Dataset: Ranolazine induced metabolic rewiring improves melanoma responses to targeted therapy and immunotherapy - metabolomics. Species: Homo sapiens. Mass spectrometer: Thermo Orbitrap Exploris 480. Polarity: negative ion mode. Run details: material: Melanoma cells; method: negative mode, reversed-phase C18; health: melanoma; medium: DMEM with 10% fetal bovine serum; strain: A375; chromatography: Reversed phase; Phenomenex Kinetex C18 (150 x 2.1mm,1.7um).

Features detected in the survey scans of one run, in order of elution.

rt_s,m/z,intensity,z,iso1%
44,719.970,2.8e5,-,-
44,712.963,2.5e5,-,-
44,746.987,1.7e5,-,-
44,789.992,1.6e5,-,-
44,767.979,1.5e5,-,-
44,744.475,1.4e5,-,-
44,644.974,1.4e5,-,-
44,480.991,2.8e5,-,-
44,725.987,2.7e5,-,-
44,129.006,2.5e5,-,-
44,794.966,1.8e5,-,-
44,715.958,1.8e5,-,-
44,843.016,1.6e5,-,-
44,862.003,1.2e5,-,-
45,601.979,2.2e5,-,-
45,717.966,1.5e5,-,-
45,658.976,1.2e5,-,-
45,838.935,1.1e5,-,-
45,637.967,2.4e5,-,-
45,825.976,2.0e5,-,-
45,705.985,2.0e5,-,-
45,907.979,1.4e5,-,-
45,804.942,1.2e5,-,-
45,127.038,2.3e5,-,-
45,468.946,1.7e5,-,-
45,777.967,1.6e5,-,-
46,615.994,4.9e5,-,-
46,743.972,3.3e5,-,-
46,180.067,2.8e5,-,-
46,553.012,2.7e5,-,-
46,567.028,2.1e5,-,-
46,650.491,1.7e5,-,-
46,813.995,1.6e5,-,-
46,866.979,1.6e5,-,-
46,376.097,1.5e5,-,-
46,644.939,1.3e5,-,-
46,99.020,1.3e5,-,-
46,387.043,1.3e5,-,-
46,294.094,1.2e5,-,-
46,689.952,1.2e5,-,-
46,785.476,1.1e5,-,-
46,690.949,1.0e5,-,-
46,780.980,9.3e4,-,-
46,591.025,6.8e5,1,19
46,696.989,5.4e5,1,53
46,577.010,4.8e5,-,-
46,661.970,4.6e5,1,19
46,709.979,4.1e5,-,-
46,754.974,3.3e5,-,-
46,970.993,3.3e5,-,-
46,784.974,2.8e5,-,-
46,791.982,2.7e5,-,-
46,567.986,2.7e5,-,-
46,594.990,2.4e5,-,-
46,278.986,2.3e5,-,-
46,628.983,2.1e5,-,-
46,673.028,1.8e5,-,-
46,602.977,1.7e5,-,-
46,691.492,1.7e5,-,-
46,659.954,1.7e5,-,-
46,698.500,1.6e5,-,-
46,592.954,1.6e5,-,-
46,873.986,1.6e5,-,-
46,725.485,1.5e5,-,-
46,669.479,1.4e5,2,89
46,722.967,1.4e5,-,-
46,703.472,1.2e5,-,-
46,347.020,1.1e5,-,-
46,668.958,1.1e5,-,-
46,590.968,6.2e5,-,-
46,926.967,4.6e5,1,22
46,740.958,3.4e5,-,-
46,731.992,3.1e5,-,-
46,647.972,2.7e5,-,-
46,683.982,2.3e5,-,-
46,695.963,2.2e5,2,61
46,654.962,2.1e5,2,52
46,739.501,2.1e5,2,111
46,657.498,1.9e5,-,-
46,648.952,1.7e5,-,-
46,616.497,1.7e5,-,-
46,234.981,1.6e5,-,-
46,305.034,1.4e5,-,-
46,580.468,1.2e5,-,-
46,845.968,1.1e5,-,-
46,750.961,9.5e4,-,-
46,778.992,4.7e5,1,40
46,360.989,4.6e5,-,-
46,316.984,4.5e5,-,-
46,912.951,4.0e5,1,39
46,398.987,3.9e5,-,-
46,830.948,3.7e5,-,-
46,628.966,3.0e5,-,-
46,751.960,3.0e5,-,-
46,836.976,2.8e5,-,-
46,764.976,2.5e5,1,77
46,613.960,2.5e5,-,-
46,736.965,2.4e5,1,51
46,846.979,2.3e5,-,-
46,750.980,2.3e5,-,-
